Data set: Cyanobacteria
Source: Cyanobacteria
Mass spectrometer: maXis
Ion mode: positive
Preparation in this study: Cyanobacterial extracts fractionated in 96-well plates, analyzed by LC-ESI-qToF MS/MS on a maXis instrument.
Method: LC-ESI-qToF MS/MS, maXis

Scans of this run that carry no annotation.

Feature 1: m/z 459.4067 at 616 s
130.1590 : 53
158.9671 : 69
163.0654 : 49
180.1510 : 49
184.8908 : 50
205.1203 : 56
250.2160 : 50
265.7906 : 61
273.0945 : 83
303.2202 : 53
303.2549 : 63
320.9544 : 54
333.0779 : 50
371.2526 : 70
385.1143 : 59
427.2565 : 55
449.2555 : 56
456.2761 : 76
457.2817 : 53
457.3139 : 100
457.3564 : 84
457.4330 : 48

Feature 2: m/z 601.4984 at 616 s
194.1333 : 55
201.0818 : 50
201.1665 : 62
224.9499 : 73
294.9381 : 50
303.0677 : 57
309.1433 : 58
315.1837 : 51
395.4022 : 53
416.2671 : 57
430.9195 : 51
513.3540 : 53
531.3948 : 56
532.4081 : 51
556.2880 : 71
571.3852 : 56
589.3192 : 52
598.3978 : 100
598.8941 : 51
599.3479 : 58
599.4114 : 88
599.4557 : 62

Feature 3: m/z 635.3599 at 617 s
158.9662 : 18
226.9509 : 32
362.9245 : 25
430.9111 : 22
433.2294 : 12
460.2240 : 22
461.2275 : 33
487.2459 : 13
489.2555 : 12
506.2714 : 12
518.2470 : 11
519.2322 : 12
533.2490 : 14
533.2915 : 12
534.2579 : 13
535.2953 : 15
561.2857 : 100
562.2905 : 42
563.3004 : 19
564.3067 : 25
569.3117 : 16
607.2930 : 21

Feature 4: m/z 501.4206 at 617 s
158.9642 : 20
163.1417 : 12
184.9017 : 15
226.9524 : 100
227.9566 : 17
232.1370 : 15
253.0826 : 14
281.2479 : 14
291.2268 : 12
299.2071 : 15
300.2268 : 14
362.9238 : 35
362.9599 : 13
427.2741 : 12
435.1701 : 14
435.3735 : 13
438.3725 : 12
470.2995 : 16
498.3118 : 15
498.5597 : 13
499.3061 : 21
499.3791 : 45

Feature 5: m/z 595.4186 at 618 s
109.1012 : 44
130.1568 : 43
135.0792 : 50
139.0678 : 53
185.8934 : 50
227.1311 : 44
230.1130 : 51
264.1646 : 43
284.2902 : 76
297.2036 : 53
319.1993 : 47
343.2289 : 43
414.2096 : 49
459.3761 : 49
521.3795 : 50
525.2858 : 50
526.3101 : 50
531.3953 : 100
534.4102 : 45
563.3793 : 56
563.8517 : 53
578.1027 : 53

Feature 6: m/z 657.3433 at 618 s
111.0410 : 61
151.1277 : 52
226.9485 : 85
238.1610 : 51
280.1480 : 61
287.1223 : 61
348.1132 : 64
401.2428 : 74
410.7482 : 52
456.8509 : 62
513.2151 : 52
539.2412 : 100
585.2762 : 93
586.2850 : 53
589.3975 : 53
606.3254 : 73
620.4059 : 53
653.4601 : 71
654.3976 : 73
654.5594 : 62
655.3516 : 71
655.4520 : 97

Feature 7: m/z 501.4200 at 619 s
184.8895 : 31
221.0988 : 17
226.9518 : 100
245.0650 : 17
246.1566 : 17
265.1491 : 18
271.2204 : 17
289.1322 : 18
289.1931 : 17
294.9349 : 33
300.9691 : 25
331.0658 : 18
361.0710 : 18
375.2517 : 17
376.2596 : 19
385.2594 : 18
389.8430 : 18
435.1665 : 17
468.8081 : 21
487.2817 : 20
498.3080 : 19
499.3763 : 95

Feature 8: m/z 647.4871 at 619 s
207.0605 : 27
225.1234 : 22
226.9527 : 25
289.1423 : 24
379.9127 : 26
395.2723 : 26
447.8948 : 28
449.2351 : 22
464.2862 : 27
550.2673 : 31
559.2668 : 33
561.2822 : 23
564.2727 : 31
565.2925 : 33
577.2769 : 31
577.4338 : 25
578.2866 : 91
579.2893 : 53
623.2742 : 35
644.4942 : 39
645.4308 : 98
645.4907 : 100

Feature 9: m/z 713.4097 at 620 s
220.9331 : 25
221.0751 : 21
229.1513 : 21
269.1596 : 23
388.2612 : 25
401.0739 : 27
405.1532 : 23
430.9110 : 36
447.2760 : 20
458.2514 : 22
462.2260 : 25
507.2705 : 46
508.2721 : 20
535.2643 : 100
536.2698 : 67
536.3234 : 27
537.2681 : 47
547.9146 : 20
587.8574 : 25
685.3704 : 40
697.4208 : 22
711.4279 : 66

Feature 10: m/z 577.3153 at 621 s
158.9623 : 24
175.1121 : 23
234.1915 : 23
249.1474 : 27
394.3115 : 23
421.2329 : 55
421.2721 : 23
422.2358 : 25
446.1446 : 23
476.2166 : 54
477.2207 : 38
478.2207 : 24
489.2241 : 25
503.2426 : 86
504.2462 : 100
514.3067 : 23
542.3436 : 27
549.2885 : 50
550.2877 : 63
551.3143 : 27
574.5015 : 24
575.3810 : 43

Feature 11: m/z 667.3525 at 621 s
465.2254 : 38
466.2289 : 12
479.2430 : 7
480.2498 : 20
481.2533 : 7
503.2423 : 34
504.2451 : 15
549.2852 : 40
550.2858 : 16
559.2677 : 17
560.2745 : 9
575.2601 : 14
576.2695 : 7
593.2747 : 100
594.2782 : 41
595.2792 : 17
607.2892 : 16
608.2946 : 15
609.3018 : 5
635.2856 : 26
636.2869 : 10
665.3312 : 43

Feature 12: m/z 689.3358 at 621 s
470.2451 : 4
509.1924 : 10
510.1964 : 6
541.2175 : 6
542.2203 : 6
555.2349 : 6
556.2425 : 10
583.2588 : 4
587.2571 : 6
598.2566 : 9
599.2599 : 6
600.2640 : 5
601.2762 : 11
602.2819 : 5
603.2861 : 4
615.2603 : 4
656.2947 : 17
657.2969 : 20
658.3007 : 5
659.3097 : 5
661.2912 : 4
687.3127 : 100

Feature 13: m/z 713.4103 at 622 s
163.1085 : 23
174.9354 : 22
189.0759 : 23
217.1129 : 26
312.1420 : 22
319.1494 : 23
381.1022 : 26
438.8973 : 22
447.2215 : 22
454.9422 : 26
463.2610 : 24
507.2748 : 33
535.2669 : 100
536.2667 : 87
537.3350 : 25
590.3335 : 22
645.4510 : 23
686.3695 : 29
695.8541 : 25
709.4730 : 26
710.2484 : 24
711.4233 : 86

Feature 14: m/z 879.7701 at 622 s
158.9641 : 2
200.8589 : 2
200.9532 : 3
217.1032 : 12
226.9525 : 4
352.1826 : 2
359.2197 : 3
362.9225 : 3
390.8448 : 3
446.9090 : 2
451.3527 : 100
452.0350 : 3
452.3562 : 40
453.3651 : 5
454.3580 : 3
458.2888 : 2
469.3621 : 19
470.3705 : 6
596.4274 : 3
688.2997 : 3
812.8576 : 3
877.6075 : 3

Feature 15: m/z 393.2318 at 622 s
149.0251 : 100
158.1051 : 42
158.9670 : 61
184.8961 : 54
226.9451 : 45
231.2039 : 45
279.1225 : 52
331.1556 : 48
341.3179 : 49
390.1792 : 53
390.2549 : 65
390.3060 : 47
391.1735 : 30
391.2676 : 42

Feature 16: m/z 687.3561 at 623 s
509.1944 : 33
510.1993 : 20
541.2202 : 38
542.2211 : 14
555.2341 : 13
556.2407 : 30
557.2437 : 10
558.2527 : 6
560.2742 : 5
581.2489 : 7
584.2700 : 11
599.2623 : 33
600.2615 : 11
609.2458 : 6
611.2607 : 6
642.2814 : 7
655.2883 : 16
656.2952 : 100
657.2990 : 83
658.3039 : 27
683.4318 : 7
684.4407 : 7

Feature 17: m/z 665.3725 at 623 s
459.2161 : 8
460.2231 : 8
465.2252 : 8
473.2328 : 7
480.2501 : 7
485.2299 : 7
503.2412 : 12
549.2848 : 22
550.2840 : 13
559.2703 : 100
560.2704 : 36
561.2757 : 9
577.2784 : 13
578.2822 : 11
587.2659 : 26
588.2671 : 13
593.2734 : 29
594.2747 : 13
608.3007 : 7
633.3051 : 19
634.3082 : 6
635.2825 : 8

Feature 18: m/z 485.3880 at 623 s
166.1034 : 43
205.1146 : 46
216.9276 : 59
227.1303 : 59
229.1449 : 44
249.1046 : 41
258.1156 : 47
261.1458 : 54
340.2637 : 44
345.1560 : 41
349.9232 : 48
360.2011 : 41
397.1333 : 43
412.3017 : 42
436.9527 : 46
440.4330 : 41
443.3781 : 45
466.3545 : 47
482.2610 : 100
483.0204 : 52
483.2641 : 46
483.3228 : 79

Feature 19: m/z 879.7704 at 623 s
217.1048 : 6
226.9532 : 5
264.9316 : 5
265.9630 : 3
285.1391 : 3
294.9298 : 3
295.8088 : 3
326.8135 : 4
363.9196 : 3
404.9963 : 3
451.3543 : 100
451.4506 : 5
452.3557 : 31
453.3584 : 9
469.3617 : 23
470.3661 : 12
471.0981 : 4
485.3670 : 3
501.3891 : 3
687.3080 : 5
815.6109 : 3
877.5756 : 3

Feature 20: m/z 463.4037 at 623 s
95.0844 : 24
99.0427 : 24
123.9394 : 24
127.0785 : 26
139.0734 : 73
149.1329 : 33
158.9645 : 42
175.1118 : 28
187.1082 : 28
191.9214 : 25
219.1438 : 28
226.9465 : 32
320.3202 : 24
349.3092 : 24
393.2090 : 25
415.9058 : 27
417.3701 : 49
419.3055 : 30
420.2433 : 28
445.3630 : 100
445.4151 : 32
461.2160 : 34

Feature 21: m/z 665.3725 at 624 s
459.2173 : 7
460.2209 : 7
472.2254 : 5
473.2328 : 12
485.2295 : 5
503.2390 : 5
504.2449 : 7
514.2325 : 6
531.2339 : 5
545.2540 : 4
549.2859 : 17
550.2905 : 6
559.2710 : 100
560.2730 : 50
561.2759 : 10
577.2796 : 9
578.2827 : 6
579.2920 : 5
587.2646 : 30
588.2653 : 17
633.3055 : 23
634.3090 : 11

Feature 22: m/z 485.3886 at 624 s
204.1130 : 77
207.2122 : 75
208.0573 : 89
214.1007 : 86
226.9575 : 81
251.2027 : 100
257.1163 : 70
263.0858 : 77
281.2549 : 88
287.1459 : 78
315.1842 : 80
317.1835 : 80
375.2060 : 69
405.1636 : 78
429.3782 : 70
441.3169 : 72
442.3152 : 70
453.8062 : 75
454.2896 : 95
479.2498 : 83
483.2749 : 78
483.3134 : 77

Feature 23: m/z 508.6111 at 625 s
121.0587 : 39
127.0764 : 43
135.1235 : 47
159.1279 : 40
171.0671 : 45
276.8734 : 43
285.3110 : 40
289.7822 : 43
321.2367 : 37
355.1548 : 39
359.1639 : 41
373.7113 : 37
417.3729 : 41
432.4434 : 37
451.3495 : 44
452.5142 : 38
463.3779 : 100
464.3752 : 50
491.4198 : 41
498.2813 : 41
505.3873 : 37
506.3533 : 59

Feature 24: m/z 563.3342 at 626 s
226.9498 : 15
362.9255 : 37
430.9200 : 20
433.2014 : 20
434.2464 : 14
435.2548 : 59
436.2616 : 19
447.2175 : 57
448.2187 : 12
461.2325 : 46
462.2360 : 20
475.2361 : 13
477.2632 : 15
507.2769 : 26
517.2605 : 23
534.2617 : 25
535.2747 : 100
536.2793 : 24
536.2925 : 41
537.2911 : 16
561.2863 : 34
561.3962 : 22

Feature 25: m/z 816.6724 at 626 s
135.0009 : 63
158.9650 : 55
217.0989 : 56
217.1810 : 62
218.1881 : 61
245.1868 : 54
323.2268 : 57
341.0470 : 54
362.9272 : 100
413.2652 : 51
423.1378 : 62
441.2962 : 60
501.3935 : 60
551.3863 : 55
575.6188 : 57
607.2820 : 56
617.2731 : 58
693.3179 : 51
812.5580 : 52
813.5469 : 67
814.4667 : 68
814.9609 : 57

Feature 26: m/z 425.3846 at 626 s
121.1005 : 46
149.0216 : 39
151.1108 : 43
153.0668 : 37
171.0309 : 38
189.1750 : 42
191.1536 : 45
211.1007 : 40
247.1633 : 34
331.3414 : 49
341.2234 : 44
357.1490 : 40
367.2299 : 42
379.1906 : 37
383.1419 : 34
385.2287 : 37
411.2691 : 34
422.2227 : 52
422.3400 : 62
423.2277 : 100
423.3466 : 50
423.3958 : 43

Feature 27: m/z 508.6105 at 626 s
136.1130 : 66
142.0646 : 64
162.0636 : 55
208.0986 : 66
210.1130 : 54
229.1034 : 63
232.1194 : 55
255.1674 : 66
256.2958 : 78
317.1307 : 68
322.3366 : 79
420.2690 : 87
437.2348 : 67
439.2240 : 55
439.8619 : 70
441.3053 : 93
450.8188 : 57
461.2901 : 62
471.1059 : 100
499.1797 : 63
505.4064 : 66
505.9249 : 80

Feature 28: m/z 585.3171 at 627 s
157.0115 : 74
209.1564 : 61
226.9464 : 100
235.2039 : 59
271.9849 : 59
312.2521 : 77
313.2586 : 69
321.8652 : 63
325.1653 : 80
327.1888 : 64
376.2938 : 59
384.3855 : 64
388.8658 : 69
429.3170 : 67
430.9142 : 59
438.2404 : 71
558.4744 : 57
582.3409 : 61
582.4039 : 77
582.4577 : 66
582.8877 : 67
583.3458 : 100

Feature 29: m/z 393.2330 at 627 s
95.0847 : 65
130.9985 : 69
147.1135 : 69
159.0905 : 90
226.9488 : 66
236.2611 : 61
241.7836 : 79
377.3716 : 65
391.1859 : 69
391.3129 : 100

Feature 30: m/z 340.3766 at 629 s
117.0871 : 60
150.1264 : 60
184.8830 : 64
203.0669 : 69
261.8574 : 50
277.1086 : 63
303.3039 : 68
304.1293 : 71
323.1621 : 57
324.2075 : 60
338.3435 : 100

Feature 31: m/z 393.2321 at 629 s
92.0567 : 81
143.1076 : 86
159.1179 : 84
161.1299 : 67
163.1495 : 79
181.1677 : 95
209.1360 : 67
217.1925 : 68
226.9515 : 63
238.9048 : 81
293.2275 : 75
325.0214 : 67
331.0911 : 86
348.3286 : 70
349.2690 : 67
377.3779 : 68
378.3923 : 61
391.1918 : 70
391.2524 : 100
391.3258 : 79

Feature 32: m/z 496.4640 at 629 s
145.0712 : 9
158.9625 : 16
165.0901 : 19
173.0877 : 10
219.1342 : 15
226.9506 : 58
227.1266 : 91
228.1348 : 33
249.1140 : 10
283.8742 : 10
294.9394 : 13
306.3684 : 9
353.2653 : 100
362.9258 : 10
430.9177 : 10
447.2928 : 11
459.2786 : 12
471.8032 : 13
479.4023 : 10
493.3305 : 10
493.4008 : 15
494.5602 : 83

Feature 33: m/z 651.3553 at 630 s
226.9518 : 33
227.1287 : 22
329.2437 : 23
435.2144 : 24
444.0081 : 24
447.8934 : 26
463.2220 : 40
477.2176 : 37
485.3513 : 22
551.2619 : 22
561.2953 : 32
563.2605 : 24
564.2708 : 36
578.2877 : 83
579.2878 : 48
585.2919 : 22
587.4254 : 29
644.2958 : 29
647.4478 : 30
648.3948 : 100
649.4113 : 63
649.4520 : 63

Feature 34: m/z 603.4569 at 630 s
137.0992 : 52
139.0729 : 55
158.9640 : 88
173.0878 : 49
194.1237 : 67
197.9762 : 63
251.1652 : 51
294.9409 : 61
306.1772 : 51
362.9276 : 51
366.1448 : 65
383.2275 : 55
401.9331 : 57
402.9416 : 55
409.3141 : 52
430.9192 : 68
473.4044 : 50
476.3750 : 50
517.3108 : 52
600.3918 : 56
601.3493 : 86
601.4506 : 100

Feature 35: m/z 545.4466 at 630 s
129.0515 : 51
130.1548 : 47
133.0863 : 49
142.0907 : 77
150.1265 : 48
162.9362 : 48
168.1001 : 55
177.1247 : 73
185.1268 : 48
199.1793 : 44
235.0086 : 52
268.3150 : 45
289.1833 : 45
293.1324 : 54
363.1428 : 45
431.3644 : 59
446.3132 : 51
522.0353 : 52
543.3364 : 47
543.3820 : 100
543.4727 : 46
543.5730 : 47

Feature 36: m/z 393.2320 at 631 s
129.9846 : 35
131.9592 : 40
135.1142 : 54
137.1318 : 35
145.1073 : 43
149.0227 : 40
159.1156 : 39
167.0259 : 37
201.1699 : 45
226.9546 : 41
261.2591 : 39
313.2832 : 34
315.1493 : 33
344.3330 : 32
344.7985 : 37
346.7857 : 32
390.1854 : 37
391.2025 : 100

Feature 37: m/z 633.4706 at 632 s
158.9621 : 29
201.1275 : 16
226.9527 : 100
245.1183 : 16
271.0798 : 16
291.8459 : 17
316.2347 : 17
321.1646 : 31
353.1928 : 18
362.9237 : 86
377.1925 : 32
430.9117 : 84
485.3601 : 15
501.3942 : 24
529.2260 : 25
553.6596 : 17
563.4468 : 16
564.1698 : 16
566.9099 : 18
569.3199 : 19
598.9689 : 17
631.7745 : 16

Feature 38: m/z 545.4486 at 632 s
112.0499 : 55
130.1581 : 88
132.0986 : 76
189.1257 : 64
213.0772 : 62
229.0823 : 61
270.9860 : 70
272.9868 : 63
288.1858 : 58
319.1610 : 75
353.2736 : 100
354.1209 : 63
357.9999 : 63
406.9421 : 61
409.2859 : 59
419.2779 : 61
420.2762 : 57
481.2621 : 58
485.3294 : 59
542.3720 : 70
543.4300 : 97
543.4709 : 70

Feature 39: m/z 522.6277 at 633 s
121.1023 : 36
133.0836 : 35
158.9621 : 33
162.9841 : 38
184.8880 : 30
214.1208 : 30
267.1844 : 35
270.3176 : 100
271.3184 : 38
368.0656 : 33
388.8412 : 33
391.2780 : 34
396.0041 : 48
405.8379 : 31
434.3697 : 36
455.2651 : 37
504.3046 : 36
519.3286 : 39
519.3707 : 43
519.4031 : 44
520.3218 : 33
520.3932 : 30

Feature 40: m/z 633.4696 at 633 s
158.9623 : 32
160.9656 : 20
209.0753 : 17
226.9502 : 100
307.2255 : 18
321.1665 : 57
322.1702 : 24
340.2014 : 21
362.9258 : 37
377.1851 : 21
430.9168 : 69
431.9120 : 17
486.2318 : 17
498.8913 : 22
517.7371 : 23
564.2771 : 17
598.3977 : 19
607.2854 : 18
617.4199 : 26
630.4531 : 28
631.3291 : 26
631.4443 : 19

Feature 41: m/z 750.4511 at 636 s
159.0699 : 3
226.9521 : 4
241.0469 : 4
332.2539 : 3
431.9214 : 3
450.2768 : 3
545.4521 : 3
631.4050 : 3
654.3164 : 3
683.4340 : 3
693.3455 : 7
694.3467 : 6
696.3506 : 3
709.3795 : 100
709.4890 : 4
710.3820 : 51
710.4660 : 3
710.5284 : 4
711.3785 : 56
712.3826 : 22
713.3839 : 8
747.8424 : 3

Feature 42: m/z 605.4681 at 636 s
173.1083 : 15
184.9006 : 18
211.1492 : 20
235.1299 : 14
264.1577 : 48
266.9631 : 14
284.1252 : 18
294.9366 : 16
337.1373 : 14
349.2051 : 19
434.2884 : 36
436.2998 : 16
467.1714 : 15
469.9299 : 18
479.2892 : 28
497.3569 : 17
503.3306 : 16
533.3707 : 17
535.4255 : 15
567.7994 : 16
602.3275 : 21
603.4188 : 100

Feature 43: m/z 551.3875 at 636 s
161.0210 : 43
165.0970 : 30
197.0025 : 29
215.1557 : 33
241.0994 : 31
243.9413 : 39
245.1394 : 29
262.0953 : 37
297.1829 : 33
305.1569 : 39
315.1306 : 37
363.3389 : 31
417.2949 : 29
479.2576 : 33
481.2679 : 100
482.2615 : 50
485.3587 : 30
543.3810 : 33
548.4307 : 42
549.3060 : 30
549.3765 : 40
549.4209 : 64

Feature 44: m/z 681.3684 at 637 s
465.2217 : 14
466.2265 : 6
480.2474 : 13
491.2061 : 7
503.2416 : 32
504.2448 : 18
549.2862 : 39
550.2840 : 18
565.2739 : 7
575.2624 : 12
576.2684 : 7
593.2736 : 100
594.2773 : 32
595.2813 : 10
607.2850 : 8
608.2896 : 8
609.2933 : 5
621.2991 : 7
635.2818 : 7
649.3029 : 8
679.3484 : 7
679.4749 : 6

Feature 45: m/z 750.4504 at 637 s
111.1183 : 3
230.0071 : 3
285.2163 : 4
331.2497 : 3
383.2613 : 4
387.2180 : 3
619.3081 : 4
631.4423 : 4
653.3148 : 3
683.4296 : 7
684.4292 : 5
693.3469 : 11
694.3455 : 5
695.3341 : 4
709.3792 : 100
710.3840 : 46
711.3776 : 47
712.3770 : 19
713.3821 : 7
746.8463 : 4
747.4334 : 3
747.8462 : 5

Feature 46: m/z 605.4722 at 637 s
226.9488 : 31
226.9720 : 29
235.1268 : 45
243.1772 : 27
254.1725 : 30
265.9701 : 47
301.2093 : 27
334.9580 : 28
362.9298 : 43
373.0798 : 31
393.1891 : 28
441.2977 : 43
463.2909 : 28
473.3205 : 31
491.2157 : 31
506.3305 : 27
535.3992 : 28
562.3684 : 28
570.8522 : 28
602.4713 : 28
603.3475 : 27
603.4196 : 100

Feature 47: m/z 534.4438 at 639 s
145.1023 : 15
150.1336 : 15
186.1433 : 15
226.9529 : 16
227.9869 : 18
255.2847 : 18
265.1782 : 16
265.9589 : 27
282.3205 : 25
334.2342 : 18
353.9107 : 16
385.2281 : 15
398.3603 : 21
452.4104 : 100
453.4095 : 64
469.2993 : 19
469.3628 : 26
522.8669 : 16
531.3930 : 21
532.3589 : 49
532.4341 : 38
532.8547 : 25

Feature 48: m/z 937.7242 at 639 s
129.9890 : 10
151.0335 : 12
226.9485 : 34
235.0937 : 11
255.8541 : 11
265.9607 : 13
281.1881 : 11
316.1529 : 11
339.1176 : 11
355.0722 : 11
390.8691 : 10
501.3916 : 16
502.3895 : 22
515.4986 : 10
522.5925 : 100
522.7441 : 10
523.5956 : 38
523.7000 : 12
524.6007 : 12
529.0235 : 10
770.8611 : 13
839.6172 : 11

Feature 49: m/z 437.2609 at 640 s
135.0054 : 43
184.8965 : 42
227.1435 : 55
259.0761 : 39
274.9431 : 56
300.9700 : 47
308.3501 : 53
315.1525 : 48
320.8604 : 54
368.9525 : 40
371.1651 : 40
388.7241 : 52
395.3357 : 36
413.8070 : 41
415.2737 : 38
418.2435 : 36
423.4158 : 37
434.2813 : 66
435.2100 : 43
435.2981 : 55
435.3546 : 100

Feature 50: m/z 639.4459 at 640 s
131.0849 : 42
145.1000 : 41
171.1036 : 50
173.0144 : 43
231.0592 : 48
273.1707 : 43
283.2620 : 75
283.2953 : 40
301.2177 : 41
312.2990 : 47
335.1846 : 45
397.2650 : 41
455.3295 : 42
501.3885 : 46
533.3029 : 53
569.3168 : 100
569.4247 : 65
573.2441 : 63
620.3045 : 53
637.3046 : 66
637.4020 : 71
637.4798 : 62

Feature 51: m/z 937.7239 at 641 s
158.9652 : 23
226.9522 : 40
234.1610 : 12
243.9449 : 12
258.9641 : 11
391.1802 : 10
430.9158 : 15
441.2901 : 14
458.2089 : 10
485.3158 : 9
486.9129 : 11
493.2390 : 10
501.3927 : 28
502.3846 : 20
522.5987 : 100
523.5999 : 32
524.6262 : 18
531.3607 : 10
586.4639 : 11
666.1473 : 9
705.3950 : 9
865.6319 : 10

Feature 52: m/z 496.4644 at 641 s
128.1552 : 3
133.0867 : 4
145.8389 : 3
158.9629 : 6
165.0904 : 6
217.0982 : 3
226.9508 : 43
227.1269 : 100
227.9574 : 3
228.1323 : 14
294.9420 : 5
295.9388 : 3
315.1694 : 3
353.2660 : 41
354.2737 : 8
362.9248 : 13
431.3093 : 3
441.3005 : 3
455.1270 : 4
455.3048 : 3
494.5143 : 3
494.5645 : 95

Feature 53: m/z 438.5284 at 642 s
148.0945 : 77
171.0590 : 77
225.1170 : 90
226.9630 : 100
227.1939 : 73
236.0645 : 83
251.0477 : 85
255.8091 : 75
280.0437 : 58
304.9795 : 75
355.1015 : 81
371.1221 : 71
393.2049 : 94
393.3115 : 71
423.4394 : 69
436.2151 : 58
436.4992 : 75

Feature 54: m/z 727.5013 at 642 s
183.0849 : 48
184.8934 : 49
228.0255 : 52
271.1248 : 55
311.2004 : 53
330.1930 : 56
345.3138 : 57
349.1157 : 52
362.9249 : 49
392.2466 : 51
438.2388 : 48
439.0182 : 63
465.3406 : 52
501.4436 : 54
524.8487 : 66
527.8972 : 49
634.8875 : 52
657.3702 : 78
686.4351 : 100
703.4285 : 52
725.4983 : 58
725.9042 : 64

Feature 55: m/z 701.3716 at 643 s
158.9634 : 22
226.9504 : 100
265.9635 : 22
362.9235 : 57
430.9125 : 96
482.1981 : 22
498.9042 : 46
509.1979 : 26
541.2199 : 38
542.2293 : 26
555.2443 : 29
566.8868 : 25
599.2609 : 26
600.2635 : 19
601.2759 : 23
611.2656 : 23
656.2931 : 45
657.3004 : 55
658.3043 : 22
697.4632 : 19
698.9953 : 22
699.4009 : 19

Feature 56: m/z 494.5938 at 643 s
121.0630 : 8
122.0744 : 8
149.0236 : 7
158.9636 : 9
165.0899 : 15
226.9503 : 22
227.1276 : 100
228.1291 : 14
229.1388 : 9
265.9594 : 7
270.3157 : 7
294.9422 : 7
353.2686 : 52
354.2688 : 7
362.9273 : 8
368.0998 : 7
382.2648 : 7
417.3803 : 7
446.2825 : 7
455.3117 : 14
456.3294 : 8
492.4694 : 7

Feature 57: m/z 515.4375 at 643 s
119.0829 : 42
189.0868 : 48
226.9474 : 100
243.9382 : 64
269.1787 : 49
270.9843 : 44
305.1325 : 42
309.8925 : 42
313.9800 : 41
319.9783 : 42
320.1385 : 47
359.2198 : 44
374.9003 : 46
377.2157 : 42
381.3044 : 43
441.2900 : 48
477.3086 : 67
511.5655 : 46
512.7958 : 82
513.2786 : 42
513.3944 : 64
513.8275 : 46

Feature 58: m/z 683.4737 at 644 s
226.9511 : 28
241.1952 : 24
253.1426 : 22
312.3003 : 24
343.2067 : 22
457.3606 : 22
475.2290 : 30
488.2126 : 29
503.2275 : 28
513.2412 : 22
550.2898 : 28
553.2975 : 23
559.2692 : 33
560.2673 : 67
561.2707 : 43
609.4006 : 23
613.3531 : 47
635.3190 : 23
679.3530 : 44
680.3495 : 100
681.3573 : 88
681.4279 : 31

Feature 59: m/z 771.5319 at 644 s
89.0757 : 14
158.9626 : 34
226.9495 : 100
247.2220 : 14
297.9930 : 16
313.1696 : 15
341.2114 : 15
362.9268 : 41
388.8528 : 14
430.9114 : 37
498.8968 : 74
501.4030 : 20
566.8856 : 40
567.8871 : 16
634.8678 : 27
656.3195 : 16
701.3162 : 30
702.3231 : 17
712.6743 : 15
757.1822 : 16
768.5434 : 29
769.5157 : 15

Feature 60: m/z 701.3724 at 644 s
158.9660 : 12
226.9510 : 34
362.9266 : 12
430.9159 : 53
509.1938 : 31
510.1999 : 18
541.2197 : 41
542.2201 : 16
555.2356 : 22
556.2431 : 38
557.2499 : 18
560.2747 : 11
566.8891 : 10
583.2679 : 16
584.2784 : 14
599.2599 : 22
611.2574 : 15
655.2844 : 27
656.2965 : 100
657.3006 : 81
658.3074 : 42
659.3107 : 12

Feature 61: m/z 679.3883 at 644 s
422.2500 : 7
460.2249 : 5
473.2317 : 10
485.2306 : 7
486.1980 : 7
487.2065 : 6
503.2462 : 18
504.2467 : 6
532.2380 : 7
549.2833 : 25
550.2883 : 9
559.2718 : 100
560.2712 : 25
561.2823 : 8
577.2810 : 12
580.2974 : 5
587.2604 : 20
588.2672 : 9
621.5072 : 5
633.3073 : 29
634.3204 : 7
677.4291 : 6

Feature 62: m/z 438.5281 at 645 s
212.2326 : 47
214.2513 : 100
265.9697 : 66
288.1384 : 50
295.0536 : 52
304.9810 : 57
306.1979 : 49
308.7872 : 46
315.1529 : 54
316.2072 : 49
321.8650 : 49
345.3565 : 60
356.2885 : 49
371.1538 : 46
394.2959 : 61
405.1174 : 59
406.2036 : 60
419.4084 : 54
423.9198 : 54
428.7972 : 55
436.1969 : 67
436.2925 : 49

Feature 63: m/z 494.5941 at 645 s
107.9674 : 11
121.0628 : 12
133.0857 : 12
168.1077 : 11
226.9498 : 37
227.1271 : 100
242.2786 : 18
248.2092 : 15
270.3156 : 24
271.3208 : 12
319.1857 : 12
332.1858 : 12
353.2699 : 39
354.2733 : 34
355.2713 : 14
362.9277 : 11
366.1979 : 15
453.3177 : 21
455.3082 : 27
491.3079 : 17
492.2969 : 25
492.5103 : 17
